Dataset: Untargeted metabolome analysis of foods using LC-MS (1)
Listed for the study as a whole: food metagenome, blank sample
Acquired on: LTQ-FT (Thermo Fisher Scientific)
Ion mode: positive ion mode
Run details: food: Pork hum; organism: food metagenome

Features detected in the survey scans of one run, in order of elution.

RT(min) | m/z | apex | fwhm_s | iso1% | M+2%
57.30 | 975.513 | 1.3e6 | 17 | 54 | 19
57.86 | 957.504 | 3.6e6 | 18 | 53 | 22
57.91 | 1437.657 | 3.1e5 | 16 | 85 | 35
58.15 | 945.504 | 4.9e5 | 21 | 54 | 17
58.15 | 1233.590 | 3.6e5 | 16 | 69 | 24
58.15 | 813.463 | 3.3e5 | 16 | 45 | 12
58.26 | 960.523 | 3.6e5 | 32 | 36 | 8
58.73 | 1059.536 | 1.1e6 | 19 | 57 | 22
59.19 | 617.298 | 6.1e5 | 19 | 62 | -
59.25 | 813.463 | 1.2e6 | 19 | 46 | 14
59.25 | 1233.590 | 6.5e5 | 17 | 75 | 26
59.34 | 927.494 | 9.4e5 | 21 | 53 | 21
59.61 | 973.497 | 5.8e5 | 16 | 55 | -
59.92 | 975.512 | 6.2e6 | 21 | 54 | 18
59.92 | 719.329 | 3.1e6 | 24 | 71 | -
59.92 | 1437.654 | 2.4e6 | 19 | 99 | 33
59.92 | 1438.158 | 1.8e6 | 19 | 132 | -
59.92 | 1107.556 | 1.8e6 | 21 | 59 | 22
59.92 | 727.841 | 5.4e5 | 26 | 81 | -
59.92 | 331.102 | 4.4e5 | 24 | 13 | -
59.92 | 504.170 | 3.2e5 | 24 | 18 | -
60.17 | 783.451 | 2.8e5 | 21 | 47 | -
60.23 | 1029.527 | 3.8e5 | 20 | 54 | 19
60.34 | 813.462 | 4.1e5 | 31 | 46 | 15
60.76 | 1421.659 | 5.3e5 | 21 | 96 | 41
60.76 | 1422.161 | 3.5e5 | 19 | 144 | -
60.82 | 959.518 | 2.4e6 | 21 | 53 | 18
60.82 | 711.332 | 9.5e5 | 21 | 74 | -
60.82 | 1091.562 | 6.4e5 | 21 | 61 | 22
60.85 | 945.504 | 3.5e5 | 21 | 51 | 16
61.18 | 1275.601 | 2.6e5 | 16 | 70 | 26
61.32 | 1045.519 | 4.7e5 | 16 | 54 | 20
61.60 | 661.487 | 1.2e6 | 18 | 42 | 11
61.60 | 348.274 | 5.3e5 | 36 | 19 | 3
61.60 | 313.237 | 4.3e5 | 31 | 20 | -
61.60 | 295.226 | 4.2e5 | 34 | 19 | 2
61.60 | 683.469 | 3.5e5 | 24 | 40 | -
61.60 | 715.405 | 2.8e5 | 27 | 33 | 31
61.60 | 714.399 | 2.5e5 | 13 | - | -
61.75 | 957.504 | 9.8e5 | 18 | 51 | 19
62.07 | 929.510 | 6.4e5 | 18 | 52 | 18
62.07 | 696.326 | 2.9e5 | 20 | 75 | -
62.47 | 1029.524 | 4.6e6 | 19 | 57 | 20
62.63 | 973.498 | 4.5e5 | 17 | 53 | 18
62.91 | 271.060 | 1.0e6 | 20 | 16 | 2
63.16 | 1275.596 | 3.5e6 | 21 | 85 | 26
63.16 | 813.462 | 3.0e6 | 24 | 48 | 14
63.16 | 1276.098 | 2.3e6 | 21 | 128 | -
63.16 | 638.303 | 1.1e6 | 24 | 60 | -
63.16 | 945.504 | 1.1e6 | 24 | 53 | 17
63.16 | 955.489 | 3.5e5 | 24 | 55 | -
63.60 | 927.494 | 3.0e5 | 16 | 51 | 19
63.76 | 957.504 | 9.2e5 | 18 | 54 | -
63.86 | 941.508 | 1.1e6 | 17 | 54 | 20
63.97 | 999.515 | 1.5e6 | 16 | 57 | 21
64.12 | 1245.595 | 9.4e5 | 18 | 73 | 25
64.12 | 783.453 | 8.6e5 | 18 | 42 | 11
64.12 | 623.299 | 2.6e5 | 20 | 65 | -
64.12 | 1246.095 | 2.5e5 | 14 | 36 | -
64.21 | 959.519 | 2.2e7 | 21 | 52 | 18
65.04 | 883.467 | 3.6e5 | 17 | 49 | 18
65.08 | 913.516 | 2.1e6 | 18 | 51 | 16
65.12 | 781.473 | 2.1e6 | 22 | 44 | 14
65.12 | 635.415 | 1.9e6 | 22 | 40 | 10
65.12 | 617.405 | 1.0e6 | 24 | 40 | 10
65.12 | 1057.559 | 7.7e5 | 22 | 60 | 27
65.12 | 605.441 | 6.0e5 | 22 | 40 | 9
65.12 | 895.505 | 2.8e5 | 18 | 52 | 15
65.12 | 763.463 | 2.8e5 | 22 | 47 | 15
65.12 | 767.456 | 2.7e5 | 16 | 48 | -
65.18 | 599.394 | 3.2e5 | 27 | 40 | -
65.30 | 925.515 | 3.0e5 | 46 | 63 | -
65.33 | 929.512 | 9.7e5 | 25 | 53 | 18
65.61 | 943.310 | 6.9e5 | 25 | - | -
65.61 | 943.863 | 2.6e5 | 23 | - | -
65.65 | 943.524 | 7.6e7 | 25 | 50 | 17
65.65 | 943.178 | 2.5e5 | 25 | - | -
65.71 | 797.471 | 1.8e6 | 19 | 48 | 13
65.71 | 1089.589 | 4.2e5 | 23 | 61 | 24
66.07 | 911.501 | 2.8e5 | 18 | 54 | 24
66.19 | 1013.530 | 1.5e6 | 17 | 58 | 20
66.82 | 899.497 | 3.8e5 | 19 | 51 | 16
66.85 | 377.199 | 5.0e5 | 24 | 22 | -
67.00 | 1027.546 | 3.5e5 | 21 | 55 | -
67.09 | 957.503 | 3.2e6 | 17 | 53 | 18
67.24 | 1029.526 | 6.7e5 | 20 | 55 | 20
67.66 | 895.506 | 7.4e5 | 23 | 55 | 16
67.66 | 1059.575 | 3.6e5 | 21 | 65 | 25
67.71 | 913.516 | 4.1e7 | 23 | 52 | 17
67.71 | 767.459 | 2.8e6 | 21 | 43 | 13
67.71 | 635.415 | 1.9e6 | 24 | 42 | 10
67.71 | 617.405 | 1.2e6 | 23 | 40 | 11
67.71 | 781.474 | 1.0e6 | 23 | 48 | 13
67.71 | 605.442 | 6.0e5 | 23 | 43 | 8
67.71 | 599.395 | 5.7e5 | 23 | 39 | -
67.71 | 737.485 | 5.5e5 | 23 | 49 | 12
67.71 | 441.373 | 3.0e5 | 23 | 31 | -
67.97 | 911.499 | 4.0e5 | 15 | 50 | -
67.97 | 779.458 | 3.0e5 | 17 | 44 | -
68.00 | 633.399 | 2.7e5 | 21 | 39 | -
68.22 | 1029.526 | 4.5e5 | 20 | 56 | 19
68.26 | 983.521 | 4.1e5 | 17 | 52 | 21
68.42 | 583.255 | 1.2e6 | 21 | 33 | 6
68.52 | 941.509 | 2.2e7 | 18 | 52 | 18
68.61 | 1085.555 | 1.6e6 | 17 | 63 | 25
68.76 | 797.468 | 2.0e7 | 20 | 46 | 14
69.26 | 601.334 | 3.0e5 | 131 | 30 | 8
69.57 | 1039.546 | 3.1e5 | 21 | 64 | 20
69.63 | 1054.550 | 3.5e5 | 17 | 121 | -
69.71 | 761.446 | 3.0e5 | 23 | 49 | 15
69.77 | 1070.058 | 3.5e5 | 17 | 36 | -
70.22 | 1069.555 | 1.6e7 | 22 | 59 | 22
70.22 | 923.501 | 4.4e5 | 17 | 53 | 21
70.25 | 300.290 | 5.9e5 | 24 | 21 | -
70.28 | 767.457 | 5.5e6 | 22 | 45 | 12
70.76 | 911.498 | 7.8e6 | 19 | 53 | 18
70.76 | 633.399 | 4.4e5 | 19 | 42 | -
70.76 | 765.442 | 4.3e5 | 22 | 45 | -
70.76 | 615.389 | 3.1e5 | 22 | 41 | -
70.85 | 583.255 | 1.2e6 | 21 | 37 | 7
71.66 | 795.450 | 2.4e6 | 24 | 46 | 14
72.15 | 1039.545 | 6.4e6 | 21 | 63 | 20
72.15 | 1040.047 | 1.7e6 | 19 | 28 | 4
72.15 | 761.447 | 5.1e5 | 21 | 47 | 13
72.15 | 893.489 | 3.6e5 | 21 | 56 | 21
72.15 | 743.436 | 3.2e5 | 21 | 47 | 16
72.19 | 500.239 | 6.9e5 | 31 | 30 | 7
72.19 | 790.380 | 3.6e5 | 21 | 47 | 14
72.19 | 387.180 | 3.2e5 | 21 | 27 | -
72.19 | 404.206 | 2.6e5 | 27 | 26 | -
72.24 | 583.255 | 1.4e6 | 23 | 35 | 6
72.24 | 583.757 | 3.9e5 | 18 | 10 | -
72.30 | 372.310 | 3.6e5 | 25 | 22 | -
73.05 | 987.511 | 3.1e5 | 19 | 44 | 17
73.17 | 253.085 | 1.2e7 | 26 | 18 | 1
73.17 | 505.163 | 3.2e6 | 17 | 37 | 7
73.43 | 765.439 | 7.7e5 | 20 | 47 | 13
74.01 | 923.497 | 2.6e6 | 22 | 53 | 17
74.15 | 971.518 | 3.7e5 | 19 | 53 | -
74.27 | 398.326 | 3.2e5 | 27 | 25 | 4
74.70 | 971.518 | 2.2e6 | 18 | 56 | 19
74.76 | 457.399 | 2.3e6 | 33 | 29 | 5
75.50 | 893.486 | 8.6e5 | 22 | 51 | 16
75.56 | 500.276 | 5.0e5 | 22 | 29 | 6
75.56 | 476.276 | 3.5e5 | 25 | 27 | 4
76.03 | 424.341 | 4.1e5 | 26 | 29 | 4
76.49 | 635.414 | 3.9e5 | 20 | 40 | 10
77.25 | 583.254 | 5.1e5 | 22 | 35 | 8
77.32 | 941.508 | 6.5e5 | 21 | 55 | 19
78.07 | 315.252 | 1.6e6 | 23 | 20 | 2
78.07 | 667.443 | 3.0e5 | 23 | 38 | 8
78.67 | 400.341 | 2.3e6 | 28 | 26 | 4
78.84 | 315.252 | 4.7e5 | 26 | 20 | 2
79.15 | 502.292 | 1.8e6 | 20 | 29 | 5
79.25 | 478.292 | 1.6e6 | 22 | 26 | 4
79.83 | 526.292 | 5.5e5 | 25 | 32 | 6
80.02 | 426.357 | 2.8e6 | 28 | 28 | 4
80.16 | 439.389 | 3.6e5 | 36 | 29 | 5
80.30 | 502.292 | 6.8e6 | 24 | 28 | 5
80.30 | 1003.576 | 1.3e6 | 20 | 56 | 18
80.56 | 518.323 | 4.6e5 | 40 | 27 | -
80.56 | 979.575 | 3.1e5 | 18 | 56 | -
80.73 | 478.292 | 5.7e6 | 25 | 25 | 5
80.73 | 955.576 | 1.4e6 | 21 | 51 | 16
81.33 | 528.307 | 3.6e5 | 23 | 32 | 6
81.60 | 452.373 | 4.2e5 | 30 | 29 | 4
81.83 | 485.430 | 4.5e5 | 37 | 33 | 6
82.29 | 353.268 | 3.2e5 | 22 | 22 | 2
82.64 | 528.307 | 1.7e6 | 22 | 32 | 6
83.23 | 317.268 | 9.3e5 | 26 | 20 | 3
83.23 | 633.528 | 4.8e5 | 19 | 41 | 10
83.55 | 454.292 | 3.1e5 | 29 | 23 | 5
83.69 | 277.216 | 2.6e5 | 25 | 18 | -
84.34 | 462.297 | 2.6e5 | 27 | 26 | -
84.44 | 504.308 | 6.1e5 | 28 | 28 | 5
84.92 | 428.372 | 3.1e6 | 35 | 29 | 5
85.12 | 544.339 | 3.3e5 | 39 | 34 | 6
85.12 | 528.307 | 2.7e5 | 24 | 27 | 6
85.18 | 504.308 | 4.5e5 | 32 | 28 | 5
85.65 | 454.292 | 1.9e6 | 34 | 24 | 4
85.65 | 907.576 | 3.2e5 | 26 | 48 | 13
85.70 | 454.388 | 1.7e6 | 34 | 30 | 5
86.22 | 520.339 | 1.8e6 | 50 | 29 | 6
86.29 | 480.308 | 4.9e5 | 33 | 25 | 5
86.86 | 504.309 | 2.7e5 | 28 | 29 | 5
86.93 | 544.339 | 1.4e6 | 52 | 33 | 7
86.99 | 530.323 | 3.7e5 | 29 | 29 | 6
87.12 | 522.282 | 3.7e5 | 48 | 26 | 5
87.12 | 480.404 | 2.5e5 | 36 | 32 | -
87.51 | 557.456 | 2.2e6 | 35 | 41 | 9
87.51 | 279.231 | 1.1e6 | 42 | 19 | 2
87.51 | 835.678 | 4.1e5 | 23 | 62 | 19
88.36 | 480.308 | 1.9e6 | 33 | 26 | 5
88.36 | 959.608 | 2.8e5 | 22 | 51 | 17
88.42 | 999.641 | 2.7e5 | 31 | 53 | 18
88.49 | 557.456 | 4.6e5 | 20 | 39 | 10
88.49 | 279.231 | 4.5e5 | 27 | 19 | -
88.56 | 530.323 | 1.6e6 | 27 | 31 | 7
88.63 | 1049.655 | 2.5e5 | 27 | 65 | 19
88.82 | 520.339 | 6.5e6 | 60 | 30 | 6
